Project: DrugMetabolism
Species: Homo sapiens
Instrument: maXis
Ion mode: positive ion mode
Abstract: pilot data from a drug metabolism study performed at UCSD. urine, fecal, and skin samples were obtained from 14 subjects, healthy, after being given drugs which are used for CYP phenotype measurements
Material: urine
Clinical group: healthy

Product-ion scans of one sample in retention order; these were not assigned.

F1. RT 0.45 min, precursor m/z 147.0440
86.054 = 100.0
87.038 = 7.6
87.054 = 6.9
101.000 = 4.8
119.012 = 13.7
128.068 = 8.8
147.044 = 40.6

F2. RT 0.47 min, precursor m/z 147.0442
84.037 = 7.0
84.072 = 4.9
86.054 = 100.0
87.038 = 9.3
87.054 = 5.4
105.029 = 3.1
119.011 = 17.3
128.066 = 16.7
130.083 = 5.1
147.046 = 41.1

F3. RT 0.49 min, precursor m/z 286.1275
85.022 = 13.5
125.018 = 11.8
126.022 = 2.5
143.032 = 2.3
144.097 = 1.3
209.043 = 34.9
210.049 = 3.1
227.054 = 14.6
228.054 = 1.3
286.128 = 100.0

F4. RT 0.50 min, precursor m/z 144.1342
84.074 = 4.6
84.954 = 3.9
85.024 = 7.3
98.057 = 3.0
109.060 = 2.5
113.059 = 3.0
122.012 = 2.7
126.120 = 8.1
135.000 = 2.1
144.135 = 100.0

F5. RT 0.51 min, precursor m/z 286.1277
85.022 = 18.6
125.017 = 9.2
126.016 = 1.2
143.029 = 2.5
144.098 = 2.3
209.043 = 37.5
210.050 = 2.6
227.053 = 14.5
228.054 = 3.5
286.127 = 100.0

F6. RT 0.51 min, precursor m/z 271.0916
115.035 = 4.6
122.020 = 12.1
133.047 = 3.2
139.046 = 100.0
140.030 = 8.2
140.049 = 17.2
167.050 = 3.7
243.152 = 3.6
247.039 = 5.8
271.094 = 37.9

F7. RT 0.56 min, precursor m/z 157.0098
106.990 = 3.8
138.999 = 100.0
140.005 = 4.4
157.011 = 40.3

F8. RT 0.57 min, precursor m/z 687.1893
189.036 = 100.0
190.031 = 7.5
207.047 = 11.7
355.087 = 45.4
356.095 = 10.0
397.116 = 3.3
426.991 = 3.8

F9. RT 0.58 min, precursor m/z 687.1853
189.036 = 100.0
190.040 = 7.3
207.046 = 14.1
355.087 = 64.9
356.088 = 7.6

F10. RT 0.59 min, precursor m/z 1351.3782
167.053 = 14.1
189.039 = 12.1
333.103 = 20.8
334.110 = 11.3
355.087 = 66.7
521.139 = 29.9
683.234 = 16.6
687.187 = 100.0
688.184 = 27.9
689.195 = 12.3

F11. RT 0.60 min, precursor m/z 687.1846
137.053 = 3.5
189.036 = 100.0
190.039 = 5.2
207.048 = 37.4
208.057 = 3.7
247.121 = 3.5
292.964 = 3.2
355.087 = 50.4
356.088 = 15.0
475.789 = 3.2

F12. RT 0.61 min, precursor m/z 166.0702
107.048 = 4.6
110.029 = 4.4
120.079 = 16.3
124.046 = 8.9
135.038 = 4.5
142.054 = 4.5
149.043 = 5.5
149.061 = 5.1
152.037 = 5.1
166.069 = 100.0

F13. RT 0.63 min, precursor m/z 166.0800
110.029 = 4.3
120.076 = 100.0
121.078 = 3.9
149.055 = 4.3
166.084 = 31.1

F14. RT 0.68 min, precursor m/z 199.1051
121.075 = 5.9
125.022 = 16.2
130.041 = 4.1
133.071 = 4.6
137.065 = 4.9
158.996 = 5.4
163.083 = 26.7
181.096 = 9.1
187.018 = 5.4
199.105 = 100.0

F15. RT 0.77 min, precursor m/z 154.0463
112.054 = 6.0
136.928 = 7.6
154.045 = 100.0

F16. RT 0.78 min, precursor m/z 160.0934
86.055 = 6.8
90.941 = 13.3
100.070 = 100.0
101.054 = 13.3
105.954 = 4.0
107.039 = 5.5
142.083 = 8.0
146.957 = 5.5
160.094 = 30.1

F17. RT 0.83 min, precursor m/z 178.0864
96.075 = 4.2
107.945 = 4.8
108.042 = 7.9
114.086 = 100.0
116.067 = 4.6
136.926 = 7.5
154.937 = 12.3
161.059 = 8.3
172.953 = 4.6
178.086 = 14.6

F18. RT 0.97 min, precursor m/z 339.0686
154.945 = 4.0
161.955 = 3.1
179.029 = 3.1
199.021 = 8.2
282.015 = 3.1
297.086 = 3.6
306.214 = 3.8
312.050 = 3.6
337.015 = 3.6
337.102 = 100.0

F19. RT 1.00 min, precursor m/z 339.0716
337.105 = 100.0

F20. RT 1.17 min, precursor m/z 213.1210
123.084 = 2.8
134.030 = 2.0
135.086 = 2.3
136.091 = 2.1
149.102 = 3.0
177.096 = 18.9
190.030 = 2.6
195.113 = 8.2
197.084 = 2.1
213.120 = 100.0

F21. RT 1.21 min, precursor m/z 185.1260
100.069 = 1.8
125.102 = 18.9
126.087 = 59.4
143.113 = 17.6
185.126 = 100.0

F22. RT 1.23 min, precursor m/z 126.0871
84.952 = 4.9
97.071 = 3.4
98.054 = 12.6
102.966 = 2.6
106.004 = 4.4
126.087 = 100.0

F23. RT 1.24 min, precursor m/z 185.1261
100.072 = 1.9
125.103 = 20.5
126.087 = 52.5
127.090 = 3.6
143.114 = 14.9
185.126 = 100.0

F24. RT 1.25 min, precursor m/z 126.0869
84.953 = 22.5
97.057 = 7.0
98.054 = 10.2
102.963 = 4.8
126.087 = 100.0

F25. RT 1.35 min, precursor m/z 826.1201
188.067 = 16.0
205.094 = 29.3
208.960 = 3.3
446.100 = 4.3
483.075 = 3.2
526.812 = 3.4
558.029 = 3.4
621.946 = 6.6
622.028 = 100.0
623.029 = 18.2

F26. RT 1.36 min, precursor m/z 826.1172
159.086 = 3.8
188.068 = 18.0
205.098 = 15.4
206.099 = 5.9
311.039 = 3.5
429.051 = 3.4
622.028 = 100.0
622.106 = 3.6
623.037 = 16.0

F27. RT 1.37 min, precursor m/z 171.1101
84.957 = 5.4
100.070 = 4.9
107.084 = 3.8
124.041 = 4.0
125.983 = 4.0
126.085 = 6.8
128.052 = 4.8
142.066 = 4.0
143.108 = 14.5
171.109 = 100.0

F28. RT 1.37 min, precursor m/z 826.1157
188.067 = 24.3
205.095 = 19.7
411.972 = 4.0
558.027 = 5.6
590.076 = 3.5
621.888 = 5.3
622.029 = 100.0
623.034 = 22.2
624.043 = 3.4
638.881 = 3.3

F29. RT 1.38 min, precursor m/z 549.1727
188.070 = 33.2
189.074 = 13.0
205.097 = 100.0
207.108 = 6.4
219.036 = 7.8
257.041 = 6.6
337.101 = 7.5
365.131 = 6.6
369.017 = 6.9
403.971 = 6.6

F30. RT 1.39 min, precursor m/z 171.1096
84.954 = 15.4
94.029 = 7.1
111.075 = 4.1
125.980 = 5.6
126.088 = 15.4
136.925 = 5.9
143.113 = 14.6
154.929 = 4.9
171.110 = 100.0
